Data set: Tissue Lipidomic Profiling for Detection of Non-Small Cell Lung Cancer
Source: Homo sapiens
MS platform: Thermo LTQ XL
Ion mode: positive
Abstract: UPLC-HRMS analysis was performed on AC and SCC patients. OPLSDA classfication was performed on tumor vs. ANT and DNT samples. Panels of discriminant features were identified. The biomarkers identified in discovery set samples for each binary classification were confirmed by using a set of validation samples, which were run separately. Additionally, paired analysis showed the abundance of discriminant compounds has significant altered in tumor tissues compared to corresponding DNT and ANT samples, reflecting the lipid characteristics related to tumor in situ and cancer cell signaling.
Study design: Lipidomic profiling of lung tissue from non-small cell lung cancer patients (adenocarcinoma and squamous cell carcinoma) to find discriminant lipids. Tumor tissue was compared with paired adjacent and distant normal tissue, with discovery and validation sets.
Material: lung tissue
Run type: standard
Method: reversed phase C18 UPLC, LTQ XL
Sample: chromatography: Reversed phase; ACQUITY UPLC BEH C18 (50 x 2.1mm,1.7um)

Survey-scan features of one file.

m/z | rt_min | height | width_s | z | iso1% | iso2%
74.0591 | 14.12 | 7.8e3 | 33 | - | - | -
659.4767 | 14.12 | 2.9e3 | 14 | - | - | -
384.3631 | 14.12 | 1.8e3 | 19 | - | - | -
178.1576 | 14.12 | 1.2e3 | 36 | - | - | -
84.0801 | 14.16 | 8.0e3 | 57 | - | - | -
199.2822 | 14.16 | 4.7e3 | 17 | - | - | -
457.3973 | 14.16 | 2.3e3 | 52 | - | - | -
61.0275 | 14.16 | 1.8e3 | 26 | - | - | -
197.2941 | 14.16 | 1.7e3 | 17 | - | - | -
488.3893 | 14.16 | 1.4e3 | 19 | - | - | -
406.3294 | 14.20 | 1.2e4 | 26 | - | - | -
429.4143 | 14.20 | 5.0e3 | 31 | - | - | -
161.1059 | 14.20 | 2.3e3 | 26 | - | - | -
180.1006 | 14.20 | 2.1e3 | 83 | - | - | -
125.1063 | 14.20 | 1.6e3 | 29 | - | - | -
326.2703 | 14.20 | 1.6e3 | 17 | - | - | -
338.3434 | 14.24 | 7.3e3 | 40 | 1 | 25 | -
324.2190 | 14.24 | 4.7e3 | 41 | - | - | -
338.3233 | 14.24 | 2.2e3 | 45 | - | - | -
125.0696 | 14.24 | 1.9e3 | 47 | - | - | -
191.0199 | 14.24 | 1.8e3 | 19 | - | - | -
121.1145 | 14.24 | 1.4e3 | 12 | - | - | -
53.9827 | 14.24 | 1.3e3 | 33 | - | - | -
383.3960 | 14.28 | 2.6e3 | 38 | - | - | -
149.0217 | 14.28 | 1.8e3 | 9 | - | - | -
109.0749 | 14.28 | 1.5e3 | 17 | - | - | -
280.5223 | 14.28 | 1.4e3 | 24 | - | - | -
437.3409 | 14.32 | 5.1e3 | 79 | - | - | -
172.1328 | 14.32 | 2.9e3 | 31 | - | - | -
412.3797 | 14.32 | 1.9e3 | 19 | - | - | -
360.3599 | 14.32 | 1.8e3 | 36 | - | - | -
350.2675 | 14.32 | 1.7e3 | 26 | - | - | -
136.0745 | 14.32 | 1.7e3 | 71 | - | - | -
104.1059 | 14.32 | 1.4e3 | 24 | - | - | -
143.0801 | 14.32 | 1.3e3 | 31 | - | - | -
432.2339 | 14.35 | 3.2e3 | 43 | - | - | -
152.9459 | 14.35 | 1.8e3 | 24 | - | - | -
64.0163 | 14.35 | 1.5e3 | 21 | - | - | -
172.0951 | 14.35 | 1.3e3 | 24 | - | - | -
53.9908 | 14.35 | 1.0e3 | 19 | - | - | -
76.0383 | 14.39 | 4.6e3 | 52 | - | - | -
70.9343 | 14.39 | 2.6e3 | 19 | - | - | -
221.0585 | 14.39 | 2.4e3 | 45 | - | - | -
96.0466 | 14.43 | 6.4e3 | 28 | - | - | -
407.3335 | 14.43 | 2.4e3 | 14 | - | - | -
332.1477 | 14.43 | 2.0e3 | 29 | - | - | -
84.0783 | 14.47 | 1.1e4 | 12 | - | - | -
708.5136 | 14.47 | 9.5e3 | 24 | - | - | -
429.3897 | 14.47 | 3.5e3 | 79 | - | - | -
386.3552 | 14.47 | 2.9e3 | 12 | - | - | -
199.2790 | 14.47 | 2.6e3 | 19 | - | - | -
680.4847 | 14.47 | 2.5e3 | 17 | - | - | -
325.2214 | 14.47 | 2.3e3 | 14 | - | - | -
118.1214 | 14.47 | 2.0e3 | 52 | - | - | -
282.9271 | 14.47 | 1.6e3 | 17 | - | - | -
708.5049 | 14.51 | 1.1e4 | 36 | 1 | 43 | -
177.0324 | 14.51 | 9.0e3 | 31 | - | - | -
328.2867 | 14.51 | 6.1e3 | 31 | 1 | 29 | -
384.3362 | 14.51 | 5.6e3 | 26 | - | - | -
199.2822 | 14.51 | 5.2e3 | 12 | - | - | -
163.1229 | 14.51 | 2.4e3 | 21 | - | - | -
141.1545 | 14.55 | 2.0e3 | 45 | - | - | -
284.2928 | 14.55 | 1.8e3 | 38 | - | - | -
241.7601 | 14.55 | 1.8e3 | 24 | - | - | -
280.1641 | 14.63 | 3.3e3 | 55 | - | - | -
226.9500 | 14.63 | 2.6e3 | 45 | - | - | -
135.0016 | 14.63 | 2.4e3 | 55 | - | - | -
429.3733 | 14.63 | 1.6e3 | 17 | - | - | -
158.9627 | 14.67 | 7.2e3 | 28 | - | - | -
274.2753 | 14.67 | 3.5e3 | 17 | - | - | -
709.5173 | 14.67 | 3.4e3 | 28 | - | - | -
522.5917 | 14.67 | 3.0e3 | 68 | - | - | -
508.5400 | 14.71 | 1.1e4 | 9 | - | - | -
80.9468 | 14.71 | 1.1e4 | 19 | - | - | -
301.1384 | 14.71 | 4.4e3 | 14 | - | - | -
358.3687 | 14.71 | 3.0e3 | 59 | - | - | -
279.1643 | 14.71 | 2.2e3 | 45 | - | - | -
141.1008 | 14.71 | 1.7e3 | 12 | - | - | -
186.0444 | 14.75 | 4.0e3 | 16 | - | - | -
121.1257 | 14.75 | 3.8e3 | 12 | - | - | -
132.0019 | 14.75 | 2.6e3 | 28 | - | - | -
413.2671 | 14.75 | 2.0e3 | 26 | - | - | -
204.1218 | 14.75 | 2.0e3 | 19 | - | - | -
275.2754 | 14.75 | 1.9e3 | 19 | - | - | -
177.1009 | 14.75 | 1.6e3 | 12 | - | - | -
283.8329 | 14.75 | 1.2e3 | 14 | - | - | -
86.0952 | 14.79 | 4.8e3 | 40 | - | - | -
96.0797 | 14.79 | 2.8e3 | 17 | - | - | -
79.0219 | 14.79 | 1.3e3 | 26 | - | - | -
220.9332 | 14.83 | 2.4e3 | 40 | - | - | -
199.2934 | 14.83 | 1.3e3 | 47 | - | - | -
205.0867 | 14.87 | 3.6e3 | 59 | - | - | -
302.3029 | 14.87 | 2.5e3 | 14 | - | - | -
373.3448 | 14.91 | 7.0e3 | 19 | - | - | -
122.0952 | 14.91 | 4.2e3 | 14 | - | - | -
122.0799 | 14.91 | 3.5e3 | 14 | - | - | -
146.1637 | 14.91 | 3.2e3 | 59 | - | - | -
88.5726 | 14.91 | 2.2e3 | 33 | - | - | -
68.7668 | 14.91 | 2.1e3 | 38 | - | - | -
104.1057 | 14.91 | 2.0e3 | 38 | - | - | -
84.0850 | 14.91 | 1.8e3 | 23 | - | - | -
635.4954 | 14.95 | 1.3e4 | 12 | - | - | -
199.2848 | 14.95 | 9.9e3 | 19 | - | - | -
121.1189 | 14.95 | 8.3e3 | 26 | - | - | -
105.0411 | 14.95 | 7.2e3 | 26 | - | - | -
244.1888 | 14.95 | 7.1e3 | 14 | - | - | -
429.7860 | 14.95 | 6.1e3 | 23 | - | - | -
967.0142 | 14.95 | 5.4e3 | 19 | - | - | -
199.2870 | 14.95 | 5.1e3 | 33 | - | - | -
128.0694 | 14.95 | 3.7e3 | 101 | - | - | -
332.1464 | 14.95 | 3.5e3 | 19 | - | - | -
241.7559 | 14.95 | 3.5e3 | 19 | - | - | -
88.5703 | 14.95 | 3.1e3 | 23 | - | - | -
161.1061 | 14.95 | 3.0e3 | 26 | - | - | -
315.7624 | 14.95 | 2.9e3 | 19 | - | - | -
1142.2508 | 14.95 | 2.6e3 | 57 | - | - | -
88.5709 | 14.95 | 2.4e3 | 61 | - | - | -
60.4390 | 14.95 | 2.3e3 | 16 | - | - | -
522.5985 | 14.95 | 2.1e3 | 35 | - | - | -
53.9979 | 14.95 | 2.0e3 | 21 | - | - | -
199.2836 | 14.98 | 1.1e4 | 28 | - | - | -
273.4880 | 14.98 | 8.2e3 | 19 | - | - | -
797.1284 | 14.98 | 7.7e3 | 45 | - | - | -
282.2768 | 14.98 | 7.4e3 | 12 | - | - | -
429.7757 | 14.98 | 7.4e3 | 33 | - | - | -
384.3364 | 14.98 | 6.7e3 | 23 | - | - | -
687.5081 | 14.98 | 5.7e3 | 9 | 1 | 36 | -
326.2663 | 14.98 | 5.5e3 | 19 | - | - | -
168.1236 | 14.98 | 5.2e3 | 129 | - | - | -
356.3126 | 14.98 | 4.1e3 | 23 | - | - | -
197.4504 | 14.98 | 3.7e3 | 38 | - | - | -
338.3312 | 14.98 | 3.4e3 | 23 | - | - | -
401.3701 | 14.98 | 3.0e3 | 54 | - | - | -
197.2903 | 14.98 | 2.7e3 | 26 | - | - | -
53.5375 | 14.98 | 2.6e3 | 16 | - | - | -
53.9935 | 14.98 | 2.4e3 | 28 | - | - | -
172.1511 | 14.98 | 2.3e3 | 73 | - | - | -
159.1116 | 14.98 | 1.8e3 | 45 | - | - | -
197.3692 | 15.02 | 1.2e4 | 30 | - | - | -
79.9886 | 15.02 | 6.4e3 | 54 | - | - | -
144.1006 | 15.02 | 5.5e3 | 45 | - | - | -
741.6339 | 15.02 | 4.7e3 | 12 | - | - | -
432.2337 | 15.02 | 4.0e3 | 23 | - | - | -
196.1164 | 15.02 | 4.0e3 | 38 | - | - | -
205.0732 | 15.02 | 3.1e3 | 57 | - | - | -
166.1059 | 15.02 | 2.1e3 | 49 | - | - | -
121.1163 | 15.06 | 5.0e3 | 33 | - | - | -
158.0797 | 15.06 | 2.0e3 | 28 | - | - | -
121.1249 | 15.10 | 8.3e3 | 21 | - | - | -
282.9272 | 15.10 | 1.7e3 | 17 | - | - | -
130.0855 | 15.14 | 8.2e3 | 19 | - | - | -
374.3422 | 15.14 | 5.5e3 | 80 | - | - | -
429.3880 | 15.14 | 3.0e3 | 17 | - | - | -
393.2886 | 15.14 | 2.4e3 | 21 | - | - | -
212.1498 | 15.18 | 4.0e3 | 19 | - | - | -
279.1516 | 15.18 | 2.8e3 | 59 | - | - | -
132.0020 | 15.18 | 2.0e3 | 21 | - | - | -
79.0214 | 15.18 | 1.9e3 | 17 | - | - | -
138.0517 | 15.18 | 1.7e3 | 21 | - | - | -
133.1041 | 15.18 | 1.6e3 | 14 | - | - | -
197.2876 | 15.18 | 1.6e3 | 12 | - | - | -
80.9468 | 15.22 | 1.3e4 | 24 | - | - | -
482.9480 | 15.22 | 5.6e3 | 7 | 2 | 51 | -
431.3860 | 15.22 | 3.9e3 | 217 | - | - | -
274.2754 | 15.22 | 2.8e3 | 24 | - | - | -
104.0865 | 15.22 | 2.5e3 | 42 | - | - | -
177.1010 | 15.22 | 1.6e3 | 24 | - | - | -
371.3244 | 15.22 | 1.6e3 | 21 | - | - | -
279.1628 | 15.26 | 4.0e3 | 14 | - | - | -
195.1233 | 15.26 | 3.1e3 | 14 | - | - | -
194.1158 | 15.26 | 2.3e3 | 21 | - | - | -
237.0913 | 15.30 | 7.3e3 | 17 | - | - | -
135.0016 | 15.30 | 3.2e3 | 24 | - | - | -
189.0957 | 15.30 | 1.7e3 | 38 | - | - | -
314.2684 | 15.30 | 1.5e3 | 9 | - | - | -
239.1494 | 15.30 | 1.5e3 | 9 | - | - | -
226.9501 | 15.34 | 3.1e3 | 19 | - | - | -
112.0493 | 15.34 | 2.4e3 | 68 | - | - | -
82.9438 | 15.34 | 2.1e3 | 21 | - | - | -
139.0487 | 15.34 | 1.9e3 | 14 | - | - | -
130.1584 | 15.38 | 5.0e3 | 21 | - | - | -
158.1161 | 15.38 | 3.9e3 | 87 | - | - | -
184.9843 | 15.38 | 2.1e3 | 21 | - | - | -
121.9730 | 15.38 | 1.7e3 | 19 | - | - | -
121.1168 | 15.42 | 4.8e3 | 33 | - | - | -
412.3752 | 15.42 | 2.7e3 | 26 | - | - | -
73.0637 | 15.42 | 2.2e3 | 26 | - | - | -
122.0951 | 15.42 | 2.0e3 | 66 | - | - | -
273.2520 | 15.45 | 3.5e3 | 38 | - | - | -
338.3276 | 15.45 | 3.3e3 | 82 | - | - | -
199.2804 | 15.49 | 8.5e3 | 28 | - | - | -
386.3504 | 15.49 | 8.4e3 | 12 | - | - | -
797.1203 | 15.49 | 6.4e3 | 61 | - | - | -
101.0949 | 15.49 | 4.6e3 | 14 | - | - | -
228.1966 | 15.49 | 4.6e3 | 68 | - | - | -
422.2997 | 15.49 | 2.6e3 | 21 | - | - | -
116.1058 | 15.49 | 2.6e3 | 111 | - | - | -
680.4746 | 15.49 | 2.5e3 | 40 | - | - | -
330.3374 | 15.49 | 2.4e3 | 21 | - | - | -
279.0919 | 15.49 | 1.9e3 | 28 | - | - | -
